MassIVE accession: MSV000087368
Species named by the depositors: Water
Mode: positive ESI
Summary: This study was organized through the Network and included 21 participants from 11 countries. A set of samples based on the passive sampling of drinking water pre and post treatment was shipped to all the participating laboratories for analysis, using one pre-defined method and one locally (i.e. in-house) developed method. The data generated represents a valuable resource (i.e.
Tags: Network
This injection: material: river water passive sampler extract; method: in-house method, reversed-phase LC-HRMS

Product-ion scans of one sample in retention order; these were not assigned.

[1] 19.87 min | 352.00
57.0695  67
59.0309  999
60.0300  66
61.0272  69
73.0459  779
83.0844  74
85.0463  82
87.0616  198
97.1004  82
99.0619  397
101.0779  64
111.1160  61
113.0779  76
115.0932  63
127.0933  221
129.1086  68
143.1246  79
311.3128  194
312.3146  76

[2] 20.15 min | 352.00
57.0695  68
59.0302  999
60.0301  65
73.0460  846
85.0464  123
87.0617  239
97.1005  75
99.0620  453
101.0780  70
127.0933  184
129.1087  63
143.1235  66
311.3094  196
312.3112  78
312.3148  76
329.3239  69

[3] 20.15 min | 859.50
829.5623  999

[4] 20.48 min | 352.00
59.0309  999
60.0308  55
71.0848  51
73.0468  522
83.0854  64
87.0616  171
97.1004  58
99.0619  276
113.0769  66
127.0933  154
129.1086  75
171.1550  55
311.3110  248
311.3200  69
312.3147  85
329.3201  63

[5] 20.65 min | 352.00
57.0702  59
59.0309  999
60.0300  76
69.0689  58
73.0459  706
83.0844  62
85.0454  60
87.0625  178
97.0994  52
99.0619  266
101.0779  58
113.0779  55
127.0944  132
171.1562  55
311.3127  217
312.3127  94

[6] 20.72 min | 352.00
59.0309  999
67.0536  51
73.0468  536
87.0616  208
97.1004  59
99.0609  324
101.0769  67
113.0769  66
115.0932  51
125.1315  50
127.0944  136
143.1247  54
311.3110  163
312.3147  94

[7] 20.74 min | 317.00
59.0309  498
73.0468  192
75.0258  167
77.0393  50
87.0616  100
87.0654  51
95.0859  51
98.9837  999
99.0630  114
100.0669  50
127.0956  62
164.8725  87
174.9916  62
215.0245  62
251.0480  50
311.3110  50

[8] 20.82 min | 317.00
57.0687  57
59.0309  408
69.0697  71
73.0468  134
75.0249  114
80.9479  43
98.9837  999
101.0769  43
143.1259  43
146.9118  43
152.0618  43
153.0688  43
164.8712  71
174.9902  100
174.9929  100
178.8885  43
233.0325  57
254.8700  43
311.3110  71

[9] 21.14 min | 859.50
593.2513  280
593.2663  635
593.2812  999
593.2936  276
594.2683  353

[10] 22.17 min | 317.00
59.0302  140
59.0318  84
69.0690  40
73.0452  54
73.0469  40
75.0232  70
75.0259  140
75.0277  84
75.0294  42
77.0358  40
79.0551  40
98.9818  371
98.9839  999
98.9859  404
99.0620  43
99.0641  54
99.0681  40
127.0934  40
153.0690  40
164.8714  54
174.9877  54
174.9918  94
174.9931  67
174.9945  54
176.9885  67
178.8900  40
210.8762  40
240.8912  40
254.8670  40
312.3565  40

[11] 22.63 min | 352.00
57.0694  75
59.0309  999
60.0300  58
69.0696  57
73.0458  462
85.0462  64
87.0625  140
97.1003  70
99.0618  388
101.0768  56
111.1158  56
113.0778  63
127.0942  182
157.1378  56
311.3105  203
311.3177  142
312.3106  75

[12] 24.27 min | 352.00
59.0309  999
73.0467  474
99.0628  228
127.0931  132
270.7923  383
302.8156  176
302.8226  132
311.3052  157
311.3124  180
311.3268  112
318.8145  136
318.8218  135
327.0754  154
341.0892  204
341.0948  179

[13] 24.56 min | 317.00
57.0695  41
59.0302  221
73.0469  189
75.0259  52
75.0550  39
77.0385  52
85.0464  39
87.0617  39
98.9838  999
99.0620  42
152.0594  39
152.0619  65
153.0677  39
174.9903  80
174.9930  79
176.9911  52
215.0276  39
251.0465  39
289.8515  39
